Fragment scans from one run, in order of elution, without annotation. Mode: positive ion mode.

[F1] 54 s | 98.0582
55.0442=412
55.9234=217
56.0391=195
56.9303=79
57.0195=169
58.9407=108
68.0384=298
68.9514=66
69.0206=74
69.0437=200
70.0543=940
70.9706=70
71.0547=59
71.0650=202
71.9187=332
71.9409=67
72.0675=243
72.9265=999
80.0370=273
82.0573=57
83.0631=54
84.0349=135

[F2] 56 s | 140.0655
52.9889=457
56.0404=77
57.0383=205
68.9723=43
69.0614=109
70.0186=112
70.0556=58
71.8917=113
81.0429=512
82.0457=185
85.0298=117
91.0455=39
92.0362=121
96.0676=999
112.0728=103
115.0430=203
124.1004=48
128.0455=359

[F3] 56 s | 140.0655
54.0226=310
55.0075=999
56.0390=483
62.0043=154
82.0531=129
89.0235=242
115.0244=289
127.0392=136
128.0529=153

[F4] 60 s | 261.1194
70.0624=411
71.0658=106
72.0781=45
97.0257=15
98.0571=23
136.0749=229
155.0795=53
188.1083=25
193.0834=38
193.1016=12
233.1218=111
235.1322=36
235.1485=15
246.1232=32
247.0785=59
261.1192=999

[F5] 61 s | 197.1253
55.0415=24
70.0546=999
71.0604=84
72.0696=264
81.0320=44
98.0485=216
100.0619=103
101.0639=116
110.0426=67
113.0584=44
118.0312=126
124.0995=301
126.0618=57
141.1214=84
142.1312=104
153.1229=44
154.0695=32
169.1200=240
170.1248=33
180.0876=33
182.0637=33
195.0912=54

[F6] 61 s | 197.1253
51.0134=29
55.0427=196
56.0383=48
56.0490=25
57.0099=50
68.0389=25
70.0540=999
71.0574=140
72.0695=229
77.0263=24
80.0367=46
82.0354=60
84.0655=43
97.0634=30
98.0477=100
103.0415=42
112.0104=57
121.0240=29
124.0969=32
127.0368=41
137.0597=30
153.0521=22

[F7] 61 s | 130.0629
51.0134=111
54.0230=139
58.0534=203
72.0670=430
73.0181=285
77.0264=999
78.0327=302
89.0467=161
92.0449=169
103.0444=586
105.0582=170
115.0455=150
117.0415=206

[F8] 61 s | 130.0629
51.0127=515
52.0184=88
58.0534=137
77.0268=999
78.0278=83
89.0245=39
90.0354=28
91.0350=25
92.0252=26
102.0322=29
103.0432=23
104.0371=37
106.0498=33
115.0379=23
128.0324=40

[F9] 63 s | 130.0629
51.0152=204
57.0291=162
58.0576=495
59.0512=169
59.0651=457
60.0725=398
61.0041=123
67.0334=183
73.0219=459
74.0223=183
74.0644=140
77.0320=999
78.0251=347
79.0447=293
84.0400=168
89.0258=123
103.0456=935
104.0387=656
105.0628=228
116.0461=114
117.0477=755
128.0388=307

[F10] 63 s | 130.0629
50.9876=21
51.0156=543
58.0585=161
63.0159=47
76.0101=27
77.0320=999
78.0355=113
79.0292=37
89.0303=186
90.0356=110
92.0420=44
94.0276=34
102.0361=34
103.0455=33
115.0429=36
117.0492=54
118.0491=41

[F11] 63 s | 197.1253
55.0488=53
57.0626=69
65.0296=57
70.0579=176
72.0473=38
84.0252=63
97.0006=63
102.0326=49
117.0498=43
118.0352=48
127.0461=615
128.0475=289
130.0521=114
143.0459=85
152.0381=40
153.0483=207
154.0574=999
155.0598=175
164.0361=44
179.0525=251
180.0563=55
181.0681=115

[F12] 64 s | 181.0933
83.0035=13
95.0822=18
125.0655=61
134.0927=27
154.0601=53
181.0908=999

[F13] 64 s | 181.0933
54.0297=501
57.9788=72
58.0591=180
70.0610=678
72.0661=175
77.0323=260
84.0389=330
85.0682=176
95.0667=184
98.0576=314
101.0327=162
125.0618=574
126.0412=96
127.0464=999
128.0488=390
137.0158=83
141.0435=107
151.0804=83
153.0927=267
154.0632=391
156.0759=76
179.0596=184

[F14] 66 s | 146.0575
88.0924=12
91.0490=101
108.0613=13
118.0606=62
119.0614=32
128.0456=78
132.0731=33
146.0554=999

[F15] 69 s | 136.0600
54.0247=26
56.0408=27
65.0318=27
67.0201=45
81.0477=35
91.0418=26
92.0132=117
92.0424=31
94.0290=113
95.0570=31
107.0482=48
108.0301=41
108.0668=32
109.0427=123
109.0648=74
119.0249=999
120.0294=99

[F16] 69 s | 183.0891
55.0102=100
69.0490=65
69.0597=60
70.0567=999
71.0774=138
73.0343=55
86.0863=153
105.0589=115
109.0784=127
110.0465=114
115.0469=87
115.9994=80
118.0549=59
126.1144=52
137.0550=100
138.1161=536
139.1188=83
155.1435=68
156.1396=53
158.0537=58
168.0538=180
169.0557=137

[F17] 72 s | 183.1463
57.0674=142
70.0634=999
72.0408=121
81.0309=98
83.0660=48
86.0932=171
95.0685=136
99.0120=25
115.0522=41
125.0674=27
127.0791=131
138.1272=399
139.1269=185
144.0452=70
144.0767=55
149.1171=41
153.0653=31
154.8501=31
155.9716=68
156.0641=59
157.1395=49
168.0411=80

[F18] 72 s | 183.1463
51.0196=118
62.0148=71
65.0372=79
68.0474=229
69.0552=61
69.0667=111
70.0633=999
71.0639=91
82.0604=56
89.0348=130
94.0597=102
98.0415=54
109.0827=262
115.0551=245
118.0711=76
128.0517=84
129.0627=89
140.0443=245
143.0499=67
143.0702=51
156.8882=83
171.0847=60

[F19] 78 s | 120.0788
51.9969=35
65.0181=153
66.0239=20
68.9416=26
77.0166=554
78.0220=73
91.0312=131
92.0249=44
93.0454=176
94.0416=24
102.0184=43
103.0307=999
104.0313=45

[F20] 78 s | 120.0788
51.0037=901
53.0192=53
65.0184=775
66.0213=69
67.0079=195
67.0219=51
69.9506=41
77.0172=999
78.0177=131
91.0309=347
93.0455=28
102.0207=77

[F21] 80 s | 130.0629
51.0219=602
52.0305=37
58.0632=63
63.0212=22
77.0375=999
78.0396=145
90.0457=36
102.0463=33
103.0514=78
115.0503=52
117.0533=70
130.0636=72

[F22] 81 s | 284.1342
70.0679=52
79.0491=130
85.0224=104
86.0927=55
91.0498=88
92.0522=77
96.0648=75
103.0516=117
115.0499=69
117.0535=53
120.0841=72
128.0536=147
130.0631=999
132.0812=58
135.0843=65
150.9852=222
163.0914=68
167.0616=143
168.0648=48
196.0937=67
209.0833=48
212.1009=57

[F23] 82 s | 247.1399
58.0504=50
72.0559=653
86.0758=66
114.0073=114
120.0525=999
121.0526=29
145.0985=41
156.0600=61
174.0552=24
174.0973=321
175.0985=165
202.0913=219
203.0417=74
203.1000=41
219.1164=974
220.0674=43
220.1195=115
232.0387=101

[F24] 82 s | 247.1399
72.0578=354
73.0555=50
77.0119=52
84.0569=34
91.0275=35
100.0493=123
103.0273=55
113.0057=92
119.0218=36
120.0537=999
121.0557=117
133.0705=89
148.0412=33
174.0972=422
175.0558=37
175.1040=69
181.0169=39
202.0950=68
204.1067=43
207.1196=42
219.1178=80
229.0998=38

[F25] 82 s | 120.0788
51.0016=44
53.0155=121
55.0313=42
65.0135=106
67.0050=31
77.0136=398
78.0172=43
79.0089=60
79.0265=31
80.0234=94
81.0104=62
91.0282=247
92.0241=178
93.0417=48
94.0248=58
94.0423=28
95.0255=40
102.0184=50
103.0266=999
104.0319=165
109.0218=22
118.0339=40

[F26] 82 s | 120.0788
51.0005=901
51.9940=39
52.0068=71
53.0149=38
54.9651=66
58.0428=128
64.9409=34
65.0139=362
66.0173=36
67.0077=60
75.0003=142
75.9949=43
77.0128=999
78.0137=61
89.9132=30
91.0266=110
94.0150=30
100.9166=41
103.0262=56
104.0213=37

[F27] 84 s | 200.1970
63.0208=32
66.0428=52
88.0744=38
103.0994=17
122.0547=72
133.0754=41
134.0669=17
134.0887=32
146.0546=41
156.9959=46
160.0695=60
172.0356=130
173.0390=27
173.1261=34
175.0613=45
184.1044=11
200.1974=999

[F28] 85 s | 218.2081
72.0759=29
106.0803=73
147.0781=14
156.1722=109
163.0577=62
173.0382=39
175.0892=43
178.0770=43
190.0782=86
192.1119=15
201.1398=31
204.1025=33
218.2068=999

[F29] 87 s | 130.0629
51.0211=369
54.0312=37
58.0628=106
62.0118=58
62.9842=30
75.0209=81
77.0372=999
78.0389=90
89.0345=30
90.0480=21
117.0629=33

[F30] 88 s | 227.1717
70.0667=141
72.0420=999
77.0371=413
79.0503=191
85.0358=202
86.0976=128
95.0621=200
96.0765=131
112.1092=114
121.0684=221
130.0636=196
135.0878=108
139.0953=87
142.0755=159
143.0843=155
144.0416=110
156.0628=191
167.0690=104
181.0829=217
185.1116=273
198.0859=206
200.1254=141

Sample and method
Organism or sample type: Antarctic bacteria
MS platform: Agilent QTOF
Study: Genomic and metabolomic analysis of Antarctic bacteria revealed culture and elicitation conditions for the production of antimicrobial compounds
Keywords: Metabolome, Antarctic, Bacteria
Accession: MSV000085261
